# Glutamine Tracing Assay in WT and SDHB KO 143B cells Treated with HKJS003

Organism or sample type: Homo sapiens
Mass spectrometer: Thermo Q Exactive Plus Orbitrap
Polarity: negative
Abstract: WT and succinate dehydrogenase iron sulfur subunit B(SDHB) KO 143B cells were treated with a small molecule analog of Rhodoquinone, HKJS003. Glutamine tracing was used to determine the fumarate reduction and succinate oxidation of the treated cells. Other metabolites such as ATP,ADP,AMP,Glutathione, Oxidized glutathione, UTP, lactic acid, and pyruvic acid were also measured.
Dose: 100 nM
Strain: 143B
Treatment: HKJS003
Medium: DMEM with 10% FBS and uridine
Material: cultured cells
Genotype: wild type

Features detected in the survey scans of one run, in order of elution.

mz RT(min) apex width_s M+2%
141.030 5.50 7.9e4 19 -
218.068 5.50 7.2e4 9 -
244.120 5.50 6.1e4 6 -
153.066 5.50 6.1e4 10 -
239.069 5.50 5.8e4 7 -
154.061 5.52 7.3e4 20 -
199.098 5.52 7.2e4 9 -
180.041 5.52 6.9e4 6 -
246.076 5.54 1.5e5 14 -
206.083 5.54 7.9e4 11 -
194.905 5.57 2.3e5 129 -
309.072 5.57 1.1e5 15 -
268.058 5.57 6.0e4 11 -
97.028 5.57 6.0e4 9 -
207.012 5.59 8.3e4 23 -
129.038 5.62 4.6e5 9 -
291.088 5.62 2.1e5 13 -
196.023 5.62 1.3e5 13 -
287.090 5.62 1.2e5 20 -
132.040 5.62 1.0e5 7 -
223.097 5.62 1.0e5 15 -
287.126 5.62 9.5e4 16 -
139.975 5.62 5.8e4 19 -
223.090 5.62 3.3e5 17 -
381.133 5.62 8.8e4 13 -
156.030 5.64 3.9e5 17 -
217.083 5.64 3.2e5 20 -
130.081 5.64 1.9e5 7 -
285.074 5.64 1.6e5 13 -
123.044 5.64 1.3e5 127 -
150.016 5.64 1.3e5 17 -
155.035 5.64 1.2e5 6 -
226.098 5.64 1.0e5 13 -
266.090 5.64 1.0e5 16 -
79.029 5.64 1.0e5 7 -
215.093 5.64 1.0e5 7 -
112.016 5.64 9.1e4 7 -
84.027 5.64 9.0e4 6 -
146.046 5.64 7.2e4 7 -
144.019 5.64 6.5e4 7 -
115.026 5.64 6.3e4 13 -
290.091 5.64 6.1e4 13 -
129.031 5.66 4.5e5 11 -
176.056 5.66 3.6e5 14 -
267.074 5.66 1.4e5 13 -
130.095 5.66 9.8e4 13 -
130.076 5.66 8.7e4 16 -
121.059 5.66 5.7e4 6 -
130.092 5.69 1.9e5 6 -
155.035 5.69 1.2e5 6 -
131.044 5.69 1.1e5 14 -
144.110 5.69 7.3e4 32 -
113.023 5.69 7.2e4 23 -
308.015 5.71 2.7e5 18 -
139.050 5.71 2.7e5 17 -
219.026 5.71 2.7e5 20 -
126.904 5.71 1.1e5 16 -
301.121 5.71 7.2e4 10 -
130.081 5.74 2.1e5 10 -
130.134 5.74 7.8e4 14 -
197.082 5.74 6.3e4 7 -
111.044 5.74 5.7e4 11 -
130.082 5.76 2.5e5 6 -
130.050 5.76 2.1e5 16 -
117.020 5.76 2.0e5 6 -
134.043 5.76 1.3e5 11 -
302.001 5.76 9.3e4 19 -
84.019 5.76 9.2e4 10 -
137.071 5.76 7.7e4 7 -
100.998 5.76 7.3e4 7 -
299.069 5.76 6.7e4 12 -
97.028 5.76 6.2e4 13 -
158.081 5.76 6.1e4 21 -
97.110 5.76 5.7e4 16 -
305.082 5.76 1.5e5 11 -
100.039 5.78 2.8e5 23 -
130.092 5.78 1.9e5 7 -
174.040 5.78 1.6e5 14 -
143.036 5.78 1.2e5 7 -
89.020 5.78 8.8e4 23 -
76.987 5.78 8.6e4 7 -
119.043 5.78 7.6e4 7 -
164.065 5.78 7.5e4 6 -
96.044 5.78 7.1e4 6 -
151.070 5.78 6.4e4 6 -
74.992 5.78 5.9e4 24 -
124.039 5.78 5.8e4 6 -
188.036 5.81 1.7e5 16 -
149.040 5.81 1.2e5 13 -
91.039 5.81 7.6e4 14 -
283.069 5.81 7.3e4 14 -
180.989 5.81 6.3e4 19 -
99.044 5.81 6.1e4 9 -
319.077 5.83 2.8e5 13 12
360.122 5.83 9.4e4 9 -
572.115 5.83 9.1e4 17 -
288.061 5.83 8.3e4 11 -
226.068 5.83 6.5e4 13 -
113.060 5.83 6.2e4 21 -
374.116 5.83 1.6e5 11 -
233.021 5.83 1.3e5 20 -
322.009 5.85 3.5e5 13 -
196.089 5.85 2.6e5 14 -
187.072 5.85 2.1e5 17 -
140.071 5.85 9.9e4 44 -
173.056 5.85 8.4e4 11 -
137.986 5.85 8.2e4 60 -
208.934 5.85 6.5e4 11 -
135.011 5.85 5.7e4 14 -
429.155 5.86 1.5e5 10 -
225.064 5.88 4.5e5 16 -
132.032 5.88 1.7e5 14 -
116.049 5.88 1.2e5 16 -
89.026 5.88 8.0e4 9 -
377.048 5.88 7.1e4 11 -
130.094 5.88 6.9e4 6 -
153.091 5.88 6.9e4 9 -
396.098 5.88 6.8e4 13 -
87.039 5.88 6.6e4 9 -
193.079 5.88 5.9e4 6 -
414.171 5.88 5.8e4 14 -
221.068 5.88 5.8e4 7 -
192.033 5.90 3.5e5 14 -
150.043 5.90 2.5e5 14 -
142.050 5.90 6.2e4 11 -
251.105 5.93 1.6e5 24 -
182.047 5.93 1.4e5 17 -
100.998 5.93 1.2e5 7 -
217.073 5.93 1.1e5 10 -
118.004 5.93 1.1e5 14 -
190.062 5.93 1.0e5 13 -
119.034 5.93 1.0e5 11 -
126.019 5.93 1.0e5 35 -
201.089 5.93 9.7e4 24 -
144.019 5.93 9.6e4 14 -
124.014 5.93 8.5e4 7 -
149.071 5.93 7.9e4 6 -
257.079 5.93 7.6e4 13 -
235.073 5.93 6.5e4 40 -
136.014 5.93 6.5e4 7 -
231.089 5.93 6.2e4 6 -
238.073 5.93 5.9e4 6 -
112.998 5.93 5.8e4 9 -
273.111 5.93 5.8e4 4 -
176.002 5.95 2.5e5 13 -
124.990 5.95 1.5e5 16 -
265.057 5.95 1.3e5 16 -
116.034 5.97 4.7e5 10 -
117.020 5.97 2.1e5 13 -
317.079 5.97 5.9e4 12 -
111.044 5.97 5.8e4 16 -
147.042 6.00 2.0e5 16 -
93.045 6.00 1.5e5 22 -
104.034 6.00 1.1e5 16 -
84.044 6.00 9.5e4 20 -
168.027 6.00 8.2e4 13 -
76.987 6.00 8.1e4 13 -
90.932 6.00 6.7e4 14 -
331.029 6.00 5.8e4 13 -
74.023 6.02 3.9e5 46 -
189.040 6.02 3.7e5 16 -
231.023 6.02 2.4e5 14 -
203.067 6.02 1.4e5 16 -
149.049 6.02 9.2e4 16 -
167.034 6.05 3.0e5 14 -
320.012 6.05 8.0e4 13 -
172.991 6.05 8.0e4 14 -
72.992 6.05 5.9e4 13 -
233.030 6.05 7.7e4 14 -
117.020 6.07 1.5e5 6 -
182.056 6.07 8.7e4 35 -
129.030 6.09 5.8e4 6 -
107.037 6.12 1.2e5 6 -
243.075 6.14 6.3e4 10 -
117.928 6.14 6.3e4 10 -
242.078 6.17 2.7e5 13 -
106.048 6.19 8.5e4 28 -
138.066 6.22 5.1e5 35 -
76.003 6.22 4.3e5 16 -
117.020 6.22 3.6e5 7 -
152.046 6.22 3.6e5 26 -
94.003 6.22 3.4e5 22 -
134.071 6.22 3.4e5 56 -
174.067 6.22 2.7e5 10 -
149.054 6.22 1.5e5 43 -
97.003 6.22 1.5e5 16 -
76.987 6.22 1.4e5 20 -
155.045 6.22 1.4e5 15 -
203.057 6.22 1.4e5 26 -
74.992 6.22 1.3e5 88 -
281.116 6.22 1.2e5 10 -
119.035 6.22 1.1e5 7 -
170.046 6.22 1.1e5 12 -
174.041 6.22 1.1e5 9 -
187.081 6.22 1.1e5 12 -
158.054 6.22 1.1e5 26 -
197.083 6.22 1.1e5 23 -
168.041 6.22 1.1e5 12 -
137.071 6.22 1.0e5 14 -
217.084 6.22 1.0e5 4 -
119.043 6.22 1.0e5 7 -
131.043 6.22 9.8e4 7 -
220.084 6.22 9.6e4 3 -
189.089 6.22 9.4e4 19 -
219.088 6.22 9.3e4 6 -
141.066 6.22 9.0e4 25 -
231.100 6.22 8.7e4 4 -
121.003 6.22 8.6e4 6 -
176.065 6.22 8.1e4 4 -
126.055 6.22 8.0e4 26 -
192.077 6.22 7.9e4 6 -
112.003 6.22 7.8e4 9 -
123.067 6.22 7.3e4 20 -
164.057 6.22 7.2e4 6 -
215.068 6.22 7.1e4 10 -
131.060 6.22 6.9e4 10 -
130.050 6.22 6.9e4 10 -
199.098 6.22 6.7e4 22 -
181.051 6.22 6.3e4 12 -
299.128 6.22 6.3e4 14 -
148.070 6.22 6.0e4 6 -
178.903 6.22 6.0e4 25 -
162.959 6.24 2.3e5 42 -
100.998 6.24 2.1e5 6 -
180.957 6.24 7.6e4 17 -
142.050 6.24 5.9e4 20 -
159.102 6.26 6.3e4 9 -
228.932 6.27 1.1e5 36 -
116.071 6.29 4.8e5 6 -
180.033 6.29 2.2e5 13 -
103.998 6.29 8.6e4 86 -
88.003 6.29 6.9e4 7 -
173.118 6.31 6.1e4 20 -
139.975 6.34 7.0e4 46 -
146.081 6.36 1.6e5 16 -
153.030 6.36 1.6e5 22 -
118.004 6.36 1.3e5 16 -
199.133 6.36 8.2e4 58 -
106.036 6.36 8.0e4 7 -
141.020 6.36 6.9e4 6 -
188.939 6.36 6.8e4 19 -
204.913 6.36 6.1e4 26 -
239.105 6.36 2.0e5 7 4
249.090 6.36 7.9e4 13 -
213.089 6.38 4.3e5 17 -
200.094 6.38 3.5e5 56 -
117.020 6.38 3.1e5 13 -
159.030 6.38 2.7e5 16 -
162.078 6.38 2.3e5 19 -
158.035 6.38 2.2e5 17 -
143.036 6.38 1.9e5 13 -
188.094 6.38 1.8e5 17 -
152.029 6.38 1.4e5 17 -
131.043 6.38 1.3e5 12 -
158.054 6.38 1.3e5 16 -
266.116 6.38 1.3e5 6 -
269.116 6.38 1.2e5 13 -
186.067 6.38 1.2e5 10 -
108.032 6.38 1.1e5 17 -
135.038 6.38 9.7e4 19 -
282.111 6.38 9.6e4 7 -
95.060 6.38 9.6e4 61 -
106.044 6.38 9.4e4 23 -
227.069 6.38 9.2e4 4 -
238.085 6.38 8.8e4 6 -
294.111 6.38 8.7e4 4 -
119.043 6.38 8.7e4 16 -
136.014 6.38 8.3e4 9 -
192.077 6.38 8.2e4 13 -
188.082 6.38 8.0e4 14 -
103.034 6.38 7.7e4 63 -
194.057 6.38 7.7e4 6 -
164.057 6.38 7.6e4 6 -
137.054 6.38 7.6e4 14 -
254.105 6.38 7.3e4 7 -
153.066 6.38 6.6e4 7 -
192.089 6.38 6.6e4 10 -
242.069 6.38 6.6e4 6 -
263.105 6.38 6.5e4 4 -
123.038 6.38 6.4e4 9 -
215.105 6.38 6.3e4 6 -
180.041 6.38 6.3e4 17 -
271.132 6.38 6.1e4 4 -
241.121 6.38 6.0e4 13 -
92.013 6.38 6.0e4 9 -
139.014 6.38 6.0e4 20 -
181.072 6.38 5.8e4 7 -
144.110 6.41 7.5e4 33 -
133.065 6.41 7.1e4 7 -
122.967 6.43 9.9e4 43 -
174.954 6.43 9.0e4 45 -
207.012 6.43 6.5e4 32 -
169.123 6.43 5.9e4 10 -
283.079 6.46 7.7e4 28 -
95.979 6.48 2.4e5 161 -
201.049 6.48 1.2e5 14 -
116.065 6.48 1.1e5 7 -
122.071 6.48 1.1e5 71 -
220.084 6.48 8.8e4 12 -
134.972 6.48 7.7e4 14 -
100.998 6.48 7.0e4 10 -
214.109 6.48 6.5e4 17 -
174.030 6.48 6.1e4 7 -
152.995 6.50 1.8e5 16 -
290.037 6.50 1.1e5 13 -
149.082 6.50 1.1e5 16 -
141.030 6.50 1.1e5 48 -
257.116 6.50 1.0e5 7 -
206.047 6.50 9.7e4 42 -
141.020 6.50 8.7e4 6 -
164.065 6.50 8.2e4 26 -
169.086 6.50 8.0e4 16 -
145.086 6.50 7.8e4 42 -
208.934 6.50 7.6e4 23 -
142.050 6.50 7.1e4 6 -
155.107 6.50 6.4e4 9 -
279.100 6.50 6.3e4 40 -
135.011 6.50 5.7e4 13 -
238.093 6.50 5.7e4 4 -
255.133 6.51 2.7e5 14 -
213.149 6.53 5.7e4 16 -
117.020 6.55 2.7e5 4 -
128.071 6.55 1.1e5 99 -
194.939 6.55 9.3e4 42 -
262.029 6.55 8.9e4 10 -
156.063 6.55 8.7e4 14 -
155.070 6.55 6.3e4 17 -
116.067 6.58 1.4e5 6 -
109.003 6.58 8.9e4 10 -
174.062 6.58 8.2e4 12 -
154.946 6.60 3.5e5 71 -
116.075 6.60 1.4e5 4 -
199.133 6.60 8.8e4 55 -
90.970 6.60 6.5e4 20 -
96.976 6.62 1.8e5 165 -
173.957 6.62 1.4e5 45 -
282.085 6.65 1.9e5 12 -
141.030 6.67 8.3e4 13 -
182.056 6.67 7.3e4 9 -
198.954 6.67 6.1e4 17 -
129.030 6.67 5.7e4 9 -
242.041 6.70 2.9e5 11 -
308.013 6.70 1.3e5 7 -
258.921 6.70 7.1e4 73 -
206.067 6.72 2.9e5 22 -
127.075 6.72 9.8e4 129 -
219.099 6.74 6.1e4 9 -
97.040 6.77 4.2e5 81 -
117.020 6.77 4.2e5 11 -
111.055 6.77 4.0e5 58 -
174.067 6.77 3.9e5 11 -
164.082 6.77 3.2e5 33 -
110.043 6.77 2.4e5 74 -
104.024 6.77 2.2e5 11 -
229.084 6.77 2.1e5 6 -
76.987 6.77 1.9e5 6 -
100.003 6.77 1.9e5 56 -
223.074 6.77 1.7e5 6 -
84.019 6.77 1.7e5 16 -
180.057 6.77 1.5e5 9 -
227.105 6.77 1.4e5 19 -
203.052 6.77 1.3e5 24 -
127.014 6.77 1.3e5 55 -
94.040 6.77 1.3e5 13 -
124.014 6.77 1.2e5 10 -
164.065 6.77 1.1e5 13 -
248.054 6.77 1.0e5 22 -
240.100 6.77 1.0e5 3 -
106.044 6.77 9.9e4 13 -
178.073 6.77 9.1e4 17 -
168.041 6.77 8.7e4 10 -
284.127 6.77 8.3e4 4 -
221.068 6.77 8.3e4 3 -
234.100 6.77 8.1e4 10 -
123.067 6.77 7.8e4 14 -
149.071 6.77 7.1e4 7 -
270.111 6.77 6.9e4 7 -
165.019 6.77 6.8e4 29 -
221.104 6.77 6.4e4 7 -
111.044 6.77 6.1e4 6 -
256.095 6.77 5.8e4 9 -
233.068 6.77 5.7e4 4 -
528.241 6.77 5.8e4 17 -
180.075 6.79 2.2e5 13 -
180.074 6.79 1.4e5 16 -
421.079 6.79 1.4e5 19 -
137.986 6.79 1.3e5 39 -
594.211 6.79 1.0e5 17 -
356.028 6.79 8.5e4 14 -
392.158 6.79 8.2e4 16 -
196.028 6.79 8.0e4 9 -
207.012 6.79 7.1e4 14 -
608.162 6.80 7.8e4 19 -
170.996 6.82 2.5e5 36 -
115.052 6.82 2.0e5 13 -
218.022 6.82 1.3e5 27 -
385.129 6.82 1.2e5 13 -
245.115 6.82 8.5e4 13 -
406.903 6.82 8.4e4 22 -
155.107 6.82 7.4e4 16 -
